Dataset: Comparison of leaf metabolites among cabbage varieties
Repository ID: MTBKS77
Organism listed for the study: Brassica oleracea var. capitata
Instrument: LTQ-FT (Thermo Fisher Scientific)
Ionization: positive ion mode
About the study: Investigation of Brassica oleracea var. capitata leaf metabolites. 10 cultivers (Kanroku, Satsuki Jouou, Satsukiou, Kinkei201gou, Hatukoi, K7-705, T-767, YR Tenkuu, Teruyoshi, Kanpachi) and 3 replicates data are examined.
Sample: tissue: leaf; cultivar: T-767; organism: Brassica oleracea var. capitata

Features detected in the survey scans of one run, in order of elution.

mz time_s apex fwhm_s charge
551.351 2327 3.7e4 52 -
235.180 2329 4.5e5 25 -
376.042 2329 5.1e4 116 -
478.291 2331 6.1e4 12 -
380.032 2333 1.7e5 87 -
236.184 2343 1.0e5 42 -
235.180 2345 4.4e5 19 1
520.339 2358 1.7e5 11 1
469.353 2361 6.4e4 77 -
266.232 2367 3.8e4 46 -
478.292 2373 8.4e4 11 1
235.180 2382 4.6e5 15 1
235.180 2392 4.4e5 28 -
378.040 2392 5.4e4 17 -
609.291 2396 5.3e4 1053 -
520.339 2398 2.4e5 11 1
266.232 2405 4.5e4 54 -
380.032 2407 1.7e5 15 -
541.281 2410 4.3e4 56 -
469.353 2414 5.6e4 10 -
236.184 2420 1.0e5 18 -
376.043 2424 4.8e4 12 -
599.409 2424 4.4e4 11 1
378.040 2428 5.6e4 9 -
235.180 2430 4.7e5 24 -
377.041 2430 1.1e5 68 -
380.032 2431 1.7e5 28 1
235.176 2431 7.8e4 22 -
378.035 2433 5.9e5 237 -
432.238 2433 3.9e5 10 1
415.211 2433 3.0e5 10 1
532.290 2433 1.1e5 14 1
790.242 2433 8.2e4 10 1
846.443 2433 7.4e4 9 1
1023.484 2433 7.4e4 14 1
415.200 2433 3.9e4 10 -
415.207 2435 4.8e4 14 -
236.184 2440 1.2e5 63 -
469.353 2444 5.6e4 41 -
609.291 2444 5.2e4 251 -
235.180 2448 4.7e5 17 -
266.232 2450 4.1e4 23 -
235.180 2459 4.6e5 8 -
380.032 2461 1.8e5 44 -
540.946 2463 9.8e4 686 -
454.292 2480 2.1e5 13 1
378.039 2485 5.4e4 7 -
235.180 2489 4.8e5 33 -
235.180 2498 4.7e5 9 -
235.180 2509 5.0e5 38 -
496.339 2511 2.0e5 12 1
811.919 2511 3.8e4 66 -
541.281 2511 3.7e4 14 -
551.351 2516 3.9e4 10 -
376.042 2518 5.1e4 28 -
236.184 2519 1.1e5 43 -
338.341 2542 1.0e5 102 -
480.308 2544 5.8e4 12 1
540.612 2546 1.3e5 548 1
235.180 2548 5.0e5 14 -
380.032 2549 1.8e5 69 -
469.353 2557 5.3e4 22 -
236.184 2560 1.1e5 39 -
381.035 2560 3.7e4 39 -
551.351 2564 3.9e4 57 -
338.341 2569 8.2e4 49 -
378.040 2569 6.3e4 15 1
469.353 2573 4.7e4 46 -
522.355 2575 6.1e4 17 1
381.035 2583 3.9e4 10 -
377.041 2584 1.2e5 165 -
235.180 2590 5.1e5 36 1
380.032 2592 1.9e5 52 -
378.040 2596 5.4e4 10 -
541.281 2604 3.9e4 97 -
235.180 2607 5.0e5 23 -
380.032 2613 1.9e5 11 -
338.342 2617 4.4e4 23 -
235.180 2619 4.9e5 13 -
469.353 2619 4.1e4 44 -
378.035 2644 6.3e5 178 1
235.180 2646 5.1e5 25 1
469.353 2661 4.2e4 214 -
235.180 2663 5.0e5 15 -
376.043 2665 6.0e4 21 -
236.184 2676 1.1e5 26 -
380.032 2684 1.9e5 13 -
380.032 2695 1.9e5 9 1
378.035 2698 6.5e5 50 -
235.180 2698 5.4e5 9 1
377.041 2698 1.2e5 113 -
376.043 2698 6.4e4 18 -
613.482 2706 6.4e4 52 -
381.035 2706 3.7e4 9 -
954.615 2711 6.8e4 57 1
235.180 2715 5.3e5 17 1
377.041 2715 1.2e5 7 -
380.032 2717 1.9e5 32 -
236.184 2726 1.1e5 22 -
541.281 2728 3.7e4 134 -
